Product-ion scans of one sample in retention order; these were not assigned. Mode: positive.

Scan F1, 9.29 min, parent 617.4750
289.9301 (1%)
301.2007 (3%)
331.9428 (1%)
351.9518 (1%)
359.2106 (1%)
361.2250 (9%)
362.2281 (2%)
369.1974 (1%)
393.9607 (2%)
413.9721 (1%)
415.9677 (1%)
455.9824 (2%)
475.9901 (2%)
477.9856 (3%)
540.0031 (9%)
557.4525 (15%)
558.0151 (3%)
558.4570 (5%)
559.4561 (1%)
614.4476 (1%)
614.5255 (1%)
615.4585 (3%)
617.4750 (100%)

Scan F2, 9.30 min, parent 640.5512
109.0699 (5%)
119.0549 (5%)
121.0715 (4%)
133.0723 (4%)
147.0901 (4%)
161.1074 (3%)
243.1942 (5%)
256.2468 (4%)
262.2373 (63%)
263.2401 (8%)
280.2488 (26%)
281.2523 (4%)
303.2207 (3%)
334.3014 (5%)
339.1821 (4%)
353.1991 (13%)
354.2033 (4%)
369.1938 (3%)
500.4787 (100%)
501.4840 (27%)
502.4883 (5%)
518.4897 (94%)
519.4930 (30%)
520.5014 (4%)
625.5113 (5%)
637.4269 (4%)
638.4337 (3%)
638.5349 (4%)

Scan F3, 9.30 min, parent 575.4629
119.0545 (2%)
121.0728 (2%)
133.0744 (1%)
145.0753 (4%)
147.0933 (2%)
169.0814 (1%)
173.0724 (1%)
173.1128 (2%)
175.1256 (2%)
181.0746 (1%)
183.0944 (1%)
189.1431 (2%)
197.1158 (1%)
293.1952 (13%)
299.1904 (1%)
316.1814 (1%)
317.1607 (2%)
317.1926 (2%)
319.2122 (19%)
320.2142 (4%)
321.1759 (1%)
323.1843 (3%)
325.2019 (2%)
327.2128 (1%)
572.4407 (2%)
573.3995 (7%)
573.4479 (11%)
575.4634 (100%)

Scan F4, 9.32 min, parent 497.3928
253.0238 (1%)
309.0895 (1%)
343.2549 (1%)
365.1520 (1%)
494.5612 (1%)
495.5676 (1%)
497.3923 (100%)

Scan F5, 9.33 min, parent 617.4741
289.9304 (3%)
290.9129 (3%)
299.1841 (17%)
300.1880 (4%)
301.1992 (5%)
331.9430 (4%)
351.9498 (5%)
353.9454 (4%)
359.2098 (78%)
360.2129 (18%)
361.2248 (16%)
362.2271 (3%)
393.9643 (8%)
413.9708 (11%)
415.9671 (7%)
455.9807 (10%)
475.9897 (14%)
477.9842 (21%)
540.0040 (59%)
555.4377 (7%)
556.4395 (3%)
557.4507 (17%)
558.0139 (17%)
558.4548 (7%)
614.4454 (5%)
614.5310 (3%)
615.4583 (73%)
617.4743 (100%)

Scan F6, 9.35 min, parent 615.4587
297.1917 (2%)
299.1852 (24%)
300.1877 (4%)
359.2099 (100%)
360.2130 (24%)
361.2199 (4%)
555.4370 (6%)
556.4400 (2%)
557.4523 (2%)
612.5196 (11%)
613.4435 (4%)
613.5256 (6%)
615.4593 (98%)

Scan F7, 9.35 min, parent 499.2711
171.0922 (7%)
184.8643 (6%)
209.0586 (5%)
262.2336 (5%)
268.2859 (5%)
284.7998 (8%)
361.2667 (5%)
496.5365 (5%)
497.2850 (6%)
497.3915 (100%)
499.2694 (98%)

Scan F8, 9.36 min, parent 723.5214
95.0524 (3%)
104.0751 (2%)
109.0693 (2%)
124.0563 (2%)
132.0744 (3%)
184.0510 (42%)
185.0543 (3%)
311.2491 (4%)
335.2155 (2%)
336.2465 (2%)
449.2561 (3%)
465.2571 (34%)
466.2595 (10%)
467.2694 (13%)
468.2742 (5%)
469.3062 (12%)
470.3121 (4%)
500.4855 (2%)
518.4863 (3%)
537.5002 (2%)
570.4674 (2%)
571.4786 (2%)
681.4811 (2%)
720.4968 (10%)
720.5547 (15%)
721.3919 (2%)
721.5138 (54%)
723.5220 (100%)

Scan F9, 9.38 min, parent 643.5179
95.0517 (3%)
97.0674 (3%)
109.0698 (3%)
119.0566 (3%)
121.0717 (3%)
126.0027 (2%)
133.0726 (4%)
147.0920 (2%)
245.2099 (4%)
256.2470 (4%)
262.2375 (69%)
263.2403 (14%)
264.2530 (9%)
280.2494 (26%)
281.2525 (5%)
334.3013 (3%)
385.1899 (3%)
500.4791 (98%)
501.4836 (42%)
502.4915 (17%)
503.4979 (4%)
518.4892 (100%)
519.4941 (37%)
520.5022 (20%)
521.5037 (3%)
625.5055 (4%)
640.4468 (6%)
641.4432 (13%)

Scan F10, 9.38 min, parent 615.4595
84.9930 (7%)
121.0707 (5%)
123.0858 (3%)
133.0747 (3%)
145.0726 (3%)
177.1414 (3%)
251.1105 (4%)
269.1598 (4%)
297.1880 (6%)
299.1842 (25%)
300.1877 (8%)
301.1989 (5%)
359.2092 (96%)
360.2132 (18%)
361.2247 (11%)
363.2354 (4%)
553.4235 (3%)
555.4389 (7%)
556.4424 (4%)
557.4021 (3%)
557.4499 (14%)
558.4517 (4%)
559.4653 (3%)
612.4247 (3%)
612.5168 (39%)
613.4455 (27%)
613.5209 (21%)
615.4596 (100%)

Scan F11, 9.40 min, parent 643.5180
95.0518 (4%)
109.0695 (3%)
119.0545 (4%)
133.0729 (4%)
147.0905 (3%)
245.2099 (4%)
256.2463 (6%)
262.2372 (71%)
263.2410 (15%)
264.2513 (10%)
280.2487 (32%)
281.2524 (7%)
334.2984 (4%)
355.2130 (6%)
385.1917 (4%)
387.2067 (3%)
500.4788 (98%)
501.4830 (39%)
502.4919 (19%)
503.4958 (4%)
518.4901 (100%)
519.4936 (39%)
520.5026 (21%)
521.5084 (5%)
583.4302 (9%)
625.5084 (3%)
640.4426 (7%)
641.4421 (13%)

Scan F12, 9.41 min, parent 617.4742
287.9328 (1%)
289.9313 (1%)
299.1846 (2%)
301.2011 (5%)
331.9434 (1%)
351.9490 (1%)
359.2090 (7%)
360.2127 (1%)
361.2251 (10%)
362.2272 (3%)
363.2259 (1%)
373.2271 (1%)
393.9630 (4%)
413.9696 (2%)
415.9657 (3%)
455.9832 (3%)
457.3642 (1%)
457.9782 (1%)
475.9893 (3%)
477.9858 (7%)
540.0038 (18%)
557.4512 (18%)
558.0156 (6%)
558.4551 (8%)
559.4572 (2%)
614.4487 (1%)
615.4579 (10%)
617.4748 (100%)

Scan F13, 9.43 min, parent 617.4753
125.9624 (1%)
287.9372 (1%)
289.9276 (1%)
299.1841 (1%)
301.2014 (6%)
302.2049 (2%)
331.9430 (2%)
333.9361 (1%)
351.9498 (1%)
359.2106 (3%)
361.2251 (13%)
362.2289 (3%)
393.9628 (3%)
413.9695 (2%)
415.9669 (2%)
455.9850 (3%)
457.3579 (1%)
457.9761 (1%)
475.9884 (3%)
477.9848 (5%)
540.0045 (12%)
557.4532 (21%)
558.0173 (4%)
558.4551 (10%)
559.4609 (1%)
614.4809 (1%)
615.4604 (5%)
617.4751 (100%)

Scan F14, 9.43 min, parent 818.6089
85.0657 (2%)
86.0620 (9%)
104.0763 (3%)
133.0738 (2%)
146.9553 (25%)
184.0507 (100%)
185.0535 (3%)
613.5546 (13%)
614.5643 (6%)
635.5367 (23%)
636.5437 (14%)
637.5450 (3%)
759.5339 (77%)
760.5378 (40%)
761.5361 (9%)
798.6014 (10%)
799.5984 (5%)
800.6057 (2%)
815.5835 (4%)
816.6041 (22%)
818.6065 (55%)

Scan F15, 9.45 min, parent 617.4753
125.9627 (1%)
289.9304 (1%)
290.9132 (1%)
299.1845 (1%)
301.2014 (6%)
302.2050 (1%)
331.9424 (1%)
359.2089 (2%)
361.2252 (12%)
362.2290 (3%)
393.9615 (2%)
413.9665 (1%)
415.9657 (1%)
455.9849 (2%)
457.9765 (1%)
475.9892 (3%)
477.9848 (4%)
539.4354 (1%)
540.0037 (10%)
557.4530 (22%)
558.0148 (4%)
558.4565 (8%)
559.4580 (2%)
614.4432 (1%)
615.4603 (5%)
617.4752 (100%)

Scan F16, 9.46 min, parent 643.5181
97.0677 (4%)
109.0688 (4%)
119.0557 (4%)
133.0728 (6%)
189.1405 (5%)
243.1937 (6%)
245.2088 (4%)
256.2466 (4%)
262.2374 (60%)
263.2397 (13%)
264.2531 (12%)
280.2483 (30%)
281.2527 (4%)
334.3000 (4%)
339.1814 (5%)
354.2058 (5%)
384.2154 (6%)
385.1889 (10%)
500.4794 (94%)
501.4816 (34%)
502.4944 (19%)
503.4980 (7%)
518.4902 (100%)
519.4930 (36%)
520.5042 (22%)
521.5058 (6%)
640.4593 (11%)
641.4421 (13%)

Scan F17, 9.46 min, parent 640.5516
95.0514 (3%)
109.0701 (4%)
119.0549 (5%)
121.0705 (5%)
133.0718 (5%)
147.0898 (5%)
161.1073 (4%)
189.1422 (6%)
243.1938 (7%)
262.2368 (56%)
263.2408 (10%)
280.2488 (25%)
323.1867 (3%)
339.1815 (4%)
353.1988 (21%)
354.2040 (6%)
355.1798 (5%)
383.2117 (31%)
384.2146 (5%)
385.1875 (7%)
500.4786 (100%)
501.4821 (25%)
502.4865 (4%)
518.4895 (80%)
519.4932 (31%)
520.5023 (7%)
637.4354 (5%)
638.5303 (4%)

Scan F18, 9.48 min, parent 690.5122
152.0417 (1%)
169.9705 (1%)
275.1866 (2%)
374.2946 (16%)
375.2983 (4%)
376.3092 (2%)
423.2761 (1%)
431.2329 (1%)
438.2955 (33%)
439.2981 (10%)
440.2974 (2%)
469.3977 (1%)
555.4715 (1%)
556.4399 (1%)
625.4480 (1%)
626.5121 (31%)
627.5156 (12%)
628.5168 (2%)
675.4872 (1%)
687.4832 (4%)
688.4856 (3%)
690.5118 (100%)

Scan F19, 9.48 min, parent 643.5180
95.0514 (3%)
109.0683 (3%)
126.0030 (4%)
133.0719 (3%)
135.0902 (4%)
147.0891 (3%)
245.2093 (4%)
256.2491 (4%)
262.2377 (73%)
263.2395 (13%)
264.2525 (14%)
265.2580 (3%)
280.2490 (33%)
281.2525 (6%)
334.3001 (5%)
354.2029 (5%)
355.1802 (4%)
500.4794 (100%)
501.4831 (37%)
502.4922 (24%)
503.5020 (8%)
518.4902 (98%)
519.4932 (34%)
520.5034 (26%)
521.5102 (7%)
625.5112 (4%)
640.4479 (9%)
641.4412 (13%)

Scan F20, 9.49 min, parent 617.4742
269.9225 (1%)
289.9289 (2%)
290.9140 (2%)
291.9210 (2%)
301.2011 (5%)
331.9431 (5%)
351.9490 (3%)
353.9462 (1%)
359.2096 (4%)
361.2264 (17%)
362.2297 (3%)
373.9553 (2%)
393.9634 (8%)
413.9687 (4%)
415.9633 (3%)
455.9796 (4%)
457.9772 (2%)
475.9875 (7%)
477.9852 (12%)
540.0035 (34%)
555.4357 (2%)
557.4524 (22%)
558.0145 (11%)
558.4563 (8%)
559.4608 (2%)
614.4508 (2%)
615.4606 (15%)
617.4755 (100%)

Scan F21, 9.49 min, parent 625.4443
369.1946 (29%)
370.1981 (7%)
393.9616 (3%)
455.9819 (2%)
475.9889 (3%)
477.9843 (5%)
540.0037 (13%)
541.0074 (3%)
558.0153 (4%)
622.0291 (100%)
623.0319 (22%)
625.4427 (7%)

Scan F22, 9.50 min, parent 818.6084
85.0659 (4%)
86.0616 (6%)
104.0746 (3%)
127.1191 (2%)
146.9547 (34%)
184.0509 (100%)
185.0561 (4%)
383.3596 (2%)
613.5569 (11%)
614.5642 (5%)
633.5203 (2%)
635.5388 (32%)
636.5435 (19%)
637.5465 (3%)
687.4933 (2%)
748.5126 (3%)
757.5223 (4%)
759.5321 (95%)
760.5363 (61%)
761.5380 (14%)
762.5470 (3%)
798.5942 (9%)
799.5936 (5%)
800.6146 (3%)
815.5753 (4%)
815.6252 (6%)
816.6017 (25%)
818.6086 (77%)

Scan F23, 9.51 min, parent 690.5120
137.0326 (1%)
152.0430 (2%)
169.9711 (4%)
275.1823 (2%)
357.2292 (2%)
369.1941 (1%)
374.2938 (21%)
375.2969 (5%)
376.3089 (4%)
385.2274 (3%)
423.2668 (1%)
438.2956 (43%)
439.2986 (11%)
440.2943 (3%)
451.2770 (5%)
469.4020 (1%)
555.4736 (1%)
556.4340 (1%)
610.5176 (1%)
626.5124 (35%)
627.4550 (1%)
627.5182 (18%)
628.5251 (4%)
629.4805 (1%)
675.4967 (1%)
687.4841 (11%)
688.4846 (6%)
690.5121 (100%)

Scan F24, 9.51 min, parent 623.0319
269.9215 (4%)
289.9307 (6%)
331.9439 (8%)
351.9492 (6%)
353.9450 (5%)
369.1943 (58%)
370.1986 (10%)
393.9633 (17%)
413.9708 (9%)
415.9641 (10%)
455.9821 (13%)
457.9769 (5%)
475.9889 (18%)
477.9850 (29%)
540.0045 (73%)
541.0074 (8%)
558.0155 (25%)
623.0313 (100%)

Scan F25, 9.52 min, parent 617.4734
107.0547 (4%)
149.1054 (5%)
289.9286 (4%)
299.1860 (5%)
301.1990 (6%)
329.9437 (3%)
331.9430 (11%)
351.9507 (6%)
359.2094 (12%)
361.2253 (12%)
391.9663 (5%)
393.9653 (12%)
395.9581 (4%)
413.9707 (10%)
415.9647 (8%)
455.9807 (16%)
457.9828 (6%)
475.9879 (19%)
477.9840 (33%)
540.0037 (85%)
555.4323 (7%)
557.4524 (25%)
558.0156 (34%)
558.4557 (9%)
559.4561 (4%)
615.3912 (6%)
615.4587 (27%)
617.4744 (100%)

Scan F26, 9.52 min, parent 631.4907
171.0932 (2%)
187.1245 (2%)
197.1123 (1%)
237.0916 (8%)
281.1740 (1%)
307.1901 (2%)
317.1608 (1%)
325.2022 (19%)
326.2067 (6%)
327.2140 (2%)
328.2179 (1%)
359.2061 (1%)
371.2014 (1%)
372.2182 (1%)
373.2249 (5%)
374.2299 (1%)
375.2130 (2%)
377.2257 (2%)
508.5049 (1%)
569.4468 (1%)
571.4674 (19%)
572.4691 (7%)
573.4659 (2%)
615.4568 (2%)
628.4580 (7%)
628.5040 (4%)
629.4701 (24%)
631.4913 (100%)

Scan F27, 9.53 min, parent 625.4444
331.9427 (2%)
369.1946 (34%)
370.1982 (8%)
393.9622 (4%)
413.9700 (2%)
455.9839 (3%)
475.9893 (3%)
477.9852 (6%)
540.0040 (15%)
541.0076 (3%)
558.0156 (5%)
622.0294 (100%)
623.0328 (24%)
625.4440 (14%)

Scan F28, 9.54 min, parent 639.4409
95.0519 (2%)
97.0316 (2%)
109.0699 (2%)
245.2059 (2%)
256.2499 (2%)
262.2373 (36%)
280.2483 (14%)
334.3008 (3%)
353.1995 (72%)
354.2019 (20%)
355.2075 (3%)
356.1853 (2%)
367.1809 (6%)
383.2109 (3%)
383.2488 (3%)
384.2463 (2%)
385.2367 (3%)
500.4788 (66%)
501.4816 (9%)
518.4900 (54%)
519.4910 (7%)
579.4380 (2%)
581.4481 (2%)
625.5113 (4%)
636.5215 (2%)
637.4313 (8%)
637.5175 (3%)
639.4423 (100%)

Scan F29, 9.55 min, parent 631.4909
95.0513 (2%)
119.0522 (2%)
161.1092 (2%)
173.1109 (5%)
237.0915 (9%)
247.1159 (3%)
299.1812 (4%)
315.1808 (2%)
325.2001 (18%)
326.2057 (3%)
327.2148 (4%)
343.2158 (4%)
359.2151 (5%)
370.1985 (3%)
371.1985 (7%)
372.2013 (5%)
373.2249 (49%)
374.2317 (8%)
375.2091 (3%)
375.2403 (3%)
571.4675 (8%)
572.4608 (4%)
573.4641 (3%)
628.4623 (19%)
628.5351 (4%)
629.4725 (100%)
629.5895 (4%)
631.4885 (59%)

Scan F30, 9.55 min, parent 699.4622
95.0505 (10%)
123.0114 (6%)
125.0667 (6%)
135.0875 (10%)
137.0347 (10%)
145.0734 (7%)
147.0915 (6%)
149.1082 (6%)
159.0935 (6%)
175.0522 (6%)
187.1221 (8%)
317.1939 (10%)
339.1800 (5%)
354.2082 (6%)
432.2575 (6%)
441.2598 (6%)
447.2441 (35%)
449.2583 (19%)
551.4100 (6%)
629.4794 (12%)
639.4419 (8%)
640.4616 (6%)
696.5244 (10%)
696.5997 (8%)
697.4114 (5%)
697.5009 (23%)
697.6169 (9%)
699.4640 (100%)

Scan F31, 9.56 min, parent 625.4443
369.1944 (21%)
370.1982 (5%)
393.9636 (4%)
413.9689 (2%)
415.9663 (2%)
455.9819 (4%)
475.9875 (4%)
477.9857 (6%)
540.0028 (13%)
541.0071 (2%)
558.0146 (5%)
622.0291 (100%)
623.0318 (23%)
625.4439 (9%)

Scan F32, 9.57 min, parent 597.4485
107.0520 (1%)
145.0731 (1%)
147.0914 (1%)
159.0952 (1%)
277.1636 (1%)
285.2055 (2%)
325.1994 (1%)
337.1663 (1%)
338.1734 (1%)
339.1826 (6%)
340.1837 (2%)
341.1976 (8%)
342.2078 (1%)
343.1677 (1%)
343.2109 (2%)
345.2296 (9%)
346.2309 (2%)
371.2083 (1%)
536.4170 (1%)
537.4239 (13%)
538.4310 (5%)
540.4083 (1%)
553.4553 (1%)
555.4694 (1%)
594.4253 (1%)
594.4940 (1%)
595.4313 (8%)
597.4473 (100%)

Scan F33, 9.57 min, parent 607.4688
159.0951 (1%)
161.1067 (1%)
163.0905 (1%)
184.8666 (2%)
223.1324 (2%)
227.1237 (1%)
253.1761 (2%)
282.2661 (2%)
283.1906 (1%)
296.3222 (1%)
297.1734 (1%)
301.2001 (4%)
303.2162 (13%)
304.2227 (3%)
325.2036 (3%)
327.2231 (3%)
339.1789 (4%)
349.2256 (2%)
353.1967 (2%)
353.2592 (1%)
354.1989 (1%)
355.1987 (2%)
356.2193 (1%)
604.4122 (2%)
604.4617 (7%)
604.5019 (4%)
605.4211 (13%)
607.4687 (100%)

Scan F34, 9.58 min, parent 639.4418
79.0188 (4%)
94.0305 (4%)
95.0497 (4%)
121.0718 (4%)
133.0728 (7%)
243.1974 (4%)
256.2490 (4%)
262.2383 (61%)
263.2395 (4%)
280.2492 (22%)
353.1995 (41%)
354.2050 (13%)
369.1906 (4%)
383.2155 (5%)
383.2471 (5%)
385.1917 (4%)
385.2293 (10%)
500.4803 (100%)
501.4848 (13%)
518.4902 (83%)
519.4883 (16%)
579.4339 (4%)
581.4639 (6%)
636.4572 (4%)
636.5171 (4%)
636.7053 (4%)
637.4383 (11%)
639.4434 (76%)

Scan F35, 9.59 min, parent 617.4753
147.0901 (1%)
289.9294 (1%)
299.1812 (1%)
301.2018 (8%)
302.2053 (1%)
331.9442 (1%)
351.9518 (1%)
353.9483 (1%)
359.2119 (2%)
361.2258 (21%)
362.2285 (5%)
363.2358 (1%)
393.9626 (3%)
395.9572 (1%)
413.9695 (1%)
415.9641 (2%)
455.9809 (2%)
475.9899 (3%)
477.9854 (4%)
540.0030 (10%)
555.4360 (1%)
557.4514 (16%)
558.0162 (3%)
558.4573 (6%)
559.4629 (1%)
614.4555 (1%)
615.4613 (7%)
617.4752 (100%)

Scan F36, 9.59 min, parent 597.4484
95.0530 (1%)
109.0657 (1%)
133.0740 (1%)
161.1063 (1%)
173.1092 (1%)
203.1560 (1%)
276.2170 (1%)
277.1647 (6%)
285.2042 (1%)
323.1857 (1%)
339.1808 (5%)
340.1857 (1%)
341.1989 (17%)
342.1994 (6%)
342.2354 (1%)
343.2139 (5%)
345.1952 (2%)
345.2305 (9%)
346.2346 (1%)
537.4243 (8%)
538.4308 (5%)
553.4625 (3%)
577.4167 (1%)
579.4352 (2%)
594.4220 (2%)
594.5188 (1%)
595.4333 (11%)
597.4483 (100%)

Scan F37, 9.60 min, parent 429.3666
90.9426 (3%)
135.0522 (6%)
139.0473 (3%)
149.0703 (15%)
163.0506 (4%)
163.0877 (18%)
164.0904 (3%)
165.0667 (100%)
166.0693 (14%)
173.1077 (3%)
175.0869 (6%)
177.0670 (20%)
178.0735 (3%)
184.0486 (4%)
187.0898 (5%)
191.0845 (14%)
201.1089 (4%)
203.0863 (3%)
204.0968 (3%)
205.1013 (15%)
206.1042 (4%)
215.1220 (3%)
219.1177 (7%)
233.1361 (4%)
303.2137 (4%)
427.1974 (5%)
427.2964 (7%)
429.3665 (12%)

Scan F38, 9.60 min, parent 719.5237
147.0918 (3%)
151.1214 (2%)
184.0505 (51%)
185.0530 (4%)
294.2670 (2%)
325.2599 (6%)
369.3428 (3%)
377.1981 (3%)
449.2619 (14%)
450.2640 (6%)
451.2763 (25%)
452.2788 (7%)
463.2392 (4%)
465.2568 (26%)
466.2608 (10%)
569.4526 (3%)
571.4709 (2%)
573.4411 (4%)
574.4492 (3%)
577.5574 (7%)
578.5571 (4%)
579.4447 (2%)
597.4725 (2%)
617.4607 (3%)
645.4489 (3%)
716.5319 (10%)
717.5091 (70%)
719.5235 (100%)

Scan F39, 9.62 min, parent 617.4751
267.9293 (1%)
287.9343 (1%)
289.9290 (1%)
290.9109 (1%)
301.2003 (8%)
302.2021 (2%)
331.9416 (2%)
351.9536 (2%)
352.9392 (1%)
359.2090 (2%)
361.2253 (26%)
362.2283 (5%)
373.9548 (1%)
391.9670 (1%)
393.9633 (4%)
413.9683 (2%)
415.9645 (2%)
455.9857 (3%)
475.9892 (4%)
477.9862 (6%)
540.0035 (15%)
555.4337 (1%)
557.4528 (20%)
558.0163 (5%)
558.4561 (8%)
559.4606 (1%)
615.4618 (5%)
617.4750 (100%)

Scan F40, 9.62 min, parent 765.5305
146.9557 (2%)
147.0929 (1%)
184.0510 (7%)
185.0557 (1%)
301.2044 (1%)
321.3065 (1%)
353.2007 (3%)
361.2253 (1%)
361.2596 (1%)
433.2611 (1%)
449.2627 (3%)
450.2631 (1%)
507.1625 (1%)
509.2838 (7%)
510.2904 (2%)
511.3236 (3%)
561.5284 (1%)
583.5067 (1%)
597.4510 (1%)
705.5071 (12%)
706.5121 (6%)
707.5052 (5%)
708.5032 (2%)
709.5164 (2%)
763.5334 (12%)
765.5314 (100%)

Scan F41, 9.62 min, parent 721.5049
132.0738 (1%)
135.0895 (1%)
137.0311 (2%)
156.0766 (1%)
184.0512 (10%)
185.0544 (1%)
189.1428 (1%)
203.1645 (1%)
326.2649 (1%)
411.2038 (1%)
449.2567 (1%)
450.2690 (1%)
463.2426 (2%)
465.2570 (17%)
466.2649 (4%)
467.2655 (2%)
557.3919 (3%)
569.4568 (2%)
570.4426 (1%)
571.4650 (2%)
577.5555 (1%)
578.5610 (1%)
646.4415 (1%)
718.5134 (7%)
718.5795 (1%)
719.5173 (7%)
719.5983 (1%)
721.5035 (100%)

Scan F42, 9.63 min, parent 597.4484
93.0373 (2%)
95.0533 (2%)
133.0733 (4%)
159.0943 (2%)
173.1099 (2%)
217.1374 (2%)
221.0991 (2%)
260.2251 (3%)
277.1653 (21%)
278.1686 (6%)
323.1865 (4%)
339.1795 (13%)
340.1874 (4%)
341.1980 (50%)
342.2004 (8%)
343.1798 (2%)
343.2132 (25%)
344.2180 (4%)
345.1916 (2%)
345.2315 (5%)
369.1965 (2%)
459.3399 (2%)
537.4344 (2%)
579.4330 (3%)
594.4229 (15%)
595.4317 (36%)
595.5486 (2%)
597.4471 (100%)

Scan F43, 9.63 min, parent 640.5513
109.0709 (5%)
133.0741 (8%)
147.0904 (5%)
262.2376 (64%)
263.2374 (5%)
264.2532 (8%)
280.2488 (36%)
281.2493 (5%)
323.1884 (7%)
334.3009 (6%)
353.1995 (23%)
354.2026 (8%)
383.2092 (14%)
383.2462 (5%)
385.2247 (30%)
387.2064 (7%)
387.2437 (8%)
500.4795 (95%)
501.4824 (32%)
502.4980 (19%)
518.4895 (100%)
519.4944 (31%)
520.5063 (16%)
579.4335 (11%)
581.4521 (10%)
637.4451 (11%)
638.4451 (9%)
638.5407 (18%)

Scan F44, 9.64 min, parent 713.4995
95.0524 (1%)
121.0699 (1%)
184.0504 (8%)
189.1056 (1%)
213.1076 (1%)
215.0896 (1%)
253.1464 (1%)
297.1729 (2%)
315.1818 (1%)
325.2617 (1%)
329.1970 (1%)
369.1956 (16%)
370.1998 (5%)
371.2033 (1%)
387.2048 (3%)
390.2900 (1%)
429.2184 (9%)
430.2256 (1%)
454.2892 (1%)
456.2665 (1%)
653.4797 (4%)
654.4756 (2%)
655.4805 (1%)
710.5428 (4%)
710.6324 (1%)
711.5374 (2%)
711.6225 (1%)
713.4990 (100%)

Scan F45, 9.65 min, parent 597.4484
119.0546 (3%)
121.0718 (3%)
145.0749 (3%)
147.0894 (5%)
157.0776 (3%)
159.0923 (3%)
175.1271 (3%)
177.1049 (5%)
203.1201 (6%)
221.0983 (3%)
277.1656 (31%)
278.1689 (10%)
312.3130 (3%)
325.2011 (5%)
339.1848 (22%)
340.1874 (4%)
341.1979 (49%)
342.1993 (11%)
343.2110 (20%)
344.2158 (3%)
345.2281 (3%)
369.1959 (8%)
533.4188 (5%)
580.4321 (3%)
581.4490 (3%)
594.4147 (5%)
595.4296 (45%)
597.4481 (100%)

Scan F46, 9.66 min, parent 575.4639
109.0687 (2%)
121.0731 (2%)
141.0229 (3%)
151.0876 (2%)
157.0749 (2%)
159.0911 (2%)
171.0958 (2%)
185.1095 (2%)
211.1274 (2%)
261.2051 (2%)
277.1658 (13%)
278.1684 (2%)
299.1480 (4%)
317.1611 (18%)
317.1965 (10%)
318.1657 (2%)
319.2131 (15%)
320.2152 (4%)
323.1872 (15%)
324.1918 (4%)
325.1998 (5%)
457.3945 (3%)
501.3931 (2%)
555.3998 (7%)
556.4036 (3%)
572.4398 (6%)
573.4140 (55%)
575.4639 (100%)

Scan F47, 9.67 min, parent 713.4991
97.0670 (2%)
161.1081 (2%)
179.0856 (2%)
184.0506 (18%)
185.0562 (2%)
213.1071 (3%)
257.2091 (2%)
269.1743 (2%)
297.1739 (2%)
325.2628 (3%)
329.2006 (2%)
346.2640 (4%)
369.1952 (18%)
370.2013 (5%)
387.2059 (4%)
390.2912 (3%)
429.2203 (12%)
430.2218 (1%)
456.2632 (2%)
585.5120 (2%)
646.5389 (2%)
653.4738 (7%)
654.4752 (3%)
710.5410 (8%)
710.6364 (3%)
711.5385 (4%)
711.6346 (3%)
713.4984 (100%)

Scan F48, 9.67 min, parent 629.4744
219.1197 (2%)
279.1597 (2%)
369.1971 (2%)
370.1970 (3%)
371.2113 (15%)
372.2113 (5%)
373.2260 (83%)
374.2303 (21%)
375.2365 (4%)
571.4685 (3%)
626.4512 (8%)
626.5346 (11%)
627.4581 (18%)
627.5342 (6%)
629.4747 (100%)

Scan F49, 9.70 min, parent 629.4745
84.9948 (3%)
185.1098 (2%)
187.0887 (2%)
213.1054 (2%)
219.1165 (2%)
301.2045 (3%)
329.1991 (4%)
341.2011 (2%)
369.1943 (3%)
371.2114 (30%)
372.2166 (7%)
373.2256 (97%)
374.2300 (19%)
375.2364 (5%)
571.4676 (2%)
626.4468 (16%)
626.5334 (17%)
627.4567 (34%)
627.5391 (7%)
629.4742 (100%)

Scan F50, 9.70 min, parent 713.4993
108.0161 (1%)
109.0729 (1%)
121.0701 (1%)
159.0923 (1%)
175.1215 (1%)
179.1202 (1%)
184.0512 (7%)
187.0889 (2%)
253.1414 (1%)
264.1773 (1%)
315.1814 (1%)
325.2635 (2%)
328.1905 (1%)
329.2008 (1%)
346.2658 (2%)
369.1940 (14%)
370.1953 (4%)
387.2050 (2%)
429.2164 (7%)
430.2268 (1%)
497.2716 (1%)
653.4767 (5%)
654.4781 (4%)
710.5217 (2%)
710.6362 (3%)
711.4510 (2%)
711.5259 (2%)
713.4998 (100%)

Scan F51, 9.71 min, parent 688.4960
149.1061 (3%)
169.9730 (3%)
195.0983 (2%)
234.1299 (4%)
368.2479 (21%)
369.2514 (7%)
430.2299 (3%)
431.2334 (3%)
432.2476 (100%)
433.2514 (23%)
434.2459 (4%)
436.2882 (2%)
623.4606 (2%)
624.4969 (11%)
625.4921 (4%)
627.4468 (2%)
629.4814 (3%)
630.4782 (2%)
631.4834 (2%)
685.4352 (8%)
685.5030 (12%)
686.0128 (4%)
686.4465 (9%)
686.5086 (12%)
688.4943 (42%)

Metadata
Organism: Sarcophyton glaucum
MS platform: maXis
Preparation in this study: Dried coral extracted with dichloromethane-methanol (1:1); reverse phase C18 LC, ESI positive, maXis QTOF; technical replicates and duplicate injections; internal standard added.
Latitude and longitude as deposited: 7.70 N, 134.56 E
Extract: dichloromethane-methanol (1:1)
Material: soft coral crude extract
Method: C18 reverse phase, ESI positive, maXis
Strain: S. glaucum clade F
Data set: Sarcophyton coral samples from Palau
Repository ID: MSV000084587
